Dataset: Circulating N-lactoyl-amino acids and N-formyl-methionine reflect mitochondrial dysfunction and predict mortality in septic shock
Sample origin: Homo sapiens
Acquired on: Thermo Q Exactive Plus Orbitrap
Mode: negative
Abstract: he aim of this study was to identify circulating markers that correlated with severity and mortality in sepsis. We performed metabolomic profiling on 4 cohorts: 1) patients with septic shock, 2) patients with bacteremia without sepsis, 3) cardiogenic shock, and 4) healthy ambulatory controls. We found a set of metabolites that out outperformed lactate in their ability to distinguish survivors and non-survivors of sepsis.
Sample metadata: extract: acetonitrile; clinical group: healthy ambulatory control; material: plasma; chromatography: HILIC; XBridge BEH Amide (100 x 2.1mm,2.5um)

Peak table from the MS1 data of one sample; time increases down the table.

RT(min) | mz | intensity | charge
2.56 | 341.170 | 3.9e4 | -
2.56 | 108.046 | 3.8e4 | -
2.56 | 121.066 | 3.8e4 | -
2.56 | 503.323 | 3.7e4 | -
2.56 | 198.992 | 3.7e4 | -
2.56 | 287.089 | 3.6e4 | -
2.56 | 201.077 | 3.6e4 | -
2.56 | 112.015 | 3.6e4 | -
2.56 | 136.017 | 3.3e4 | -
2.56 | 485.312 | 3.3e4 | -
2.56 | 474.263 | 3.3e4 | -
2.56 | 140.010 | 3.3e4 | -
2.56 | 251.093 | 3.2e4 | -
2.56 | 497.312 | 3.1e4 | -
2.56 | 185.013 | 3.0e4 | -
2.56 | 241.120 | 2.9e4 | -
2.56 | 242.104 | 2.9e4 | -
2.58 | 165.056 | 5.9e5 | 1
2.58 | 76.970 | 4.2e5 | -
2.58 | 209.046 | 4.0e5 | 1
2.58 | 113.025 | 3.9e5 | 1
2.58 | 206.082 | 3.9e5 | -
2.58 | 288.620 | 3.1e5 | 2
2.58 | 196.994 | 3.0e5 | -
2.58 | 99.007 | 2.8e5 | -
2.58 | 195.066 | 2.6e5 | -
2.58 | 446.292 | 2.6e5 | 1
2.58 | 103.015 | 2.1e5 | -
2.58 | 173.958 | 2.0e5 | 1
2.58 | 117.929 | 1.6e5 | -
2.58 | 181.010 | 1.6e5 | -
2.58 | 88.004 | 1.4e5 | -
2.58 | 174.955 | 1.4e5 | -
2.58 | 295.112 | 1.4e5 | -
2.58 | 265.108 | 1.3e5 | -
2.58 | 127.999 | 1.2e5 | -
2.58 | 232.980 | 1.2e5 | -
2.58 | 254.961 | 1.1e5 | -
2.58 | 96.978 | 9.6e4 | -
2.58 | 159.066 | 9.2e4 | -
2.58 | 106.059 | 8.8e4 | -
2.58 | 297.207 | 8.8e4 | -
2.58 | 169.087 | 8.7e4 | -
2.58 | 389.091 | 8.4e4 | -
2.58 | 213.086 | 8.3e4 | -
2.58 | 97.030 | 8.0e4 | -
2.58 | 187.098 | 7.6e4 | -
2.58 | 141.056 | 7.2e4 | -
2.58 | 102.020 | 7.0e4 | -
2.58 | 200.986 | 6.6e4 | -
2.58 | 181.087 | 6.4e4 | -
2.58 | 193.087 | 6.2e4 | -
2.58 | 187.061 | 6.0e4 | -
2.58 | 195.115 | 5.9e4 | -
2.58 | 112.999 | 5.8e4 | -
2.58 | 172.098 | 5.5e4 | -
2.58 | 183.066 | 5.1e4 | -
2.58 | 295.192 | 5.0e4 | -
2.58 | 108.022 | 5.0e4 | -
2.58 | 120.017 | 4.8e4 | -
2.58 | 197.093 | 4.8e4 | -
2.58 | 230.103 | 4.6e4 | -
2.58 | 180.067 | 4.5e4 | -
2.58 | 315.136 | 4.3e4 | -
2.58 | 497.276 | 4.0e4 | -
2.58 | 263.629 | 3.7e4 | -
2.58 | 186.114 | 3.7e4 | -
2.58 | 598.373 | 3.6e4 | -
2.58 | 185.046 | 3.6e4 | -
2.58 | 316.104 | 3.5e4 | -
2.58 | 163.018 | 3.3e4 | -
2.58 | 159.030 | 3.3e4 | -
2.58 | 172.062 | 3.1e4 | -
2.58 | 155.947 | 3.1e4 | -
2.58 | 126.031 | 3.1e4 | -
2.58 | 122.036 | 3.1e4 | -
2.58 | 164.035 | 3.0e4 | -
2.58 | 99.926 | 3.0e4 | -
2.60 | 157.087 | 3.3e5 | 1
2.60 | 154.947 | 3.0e5 | -
2.60 | 95.981 | 1.5e5 | -
2.60 | 204.971 | 1.4e5 | -
2.60 | 473.146 | 1.3e5 | 1
2.60 | 157.051 | 1.3e5 | -
2.60 | 134.973 | 1.1e5 | -
2.60 | 246.981 | 1.1e5 | -
2.60 | 232.925 | 9.5e4 | -
2.60 | 170.082 | 9.1e4 | -
2.60 | 265.144 | 7.8e4 | -
2.60 | 335.223 | 6.2e4 | -
2.60 | 156.001 | 5.9e4 | -
2.60 | 199.007 | 5.8e4 | -
2.60 | 198.966 | 5.4e4 | -
2.60 | 156.955 | 4.5e4 | -
2.60 | 204.913 | 4.2e4 | -
2.60 | 363.165 | 4.1e4 | -
2.60 | 162.960 | 4.0e4 | -
2.60 | 148.077 | 3.8e4 | -
2.60 | 227.093 | 3.7e4 | -
2.60 | 111.045 | 3.6e4 | -
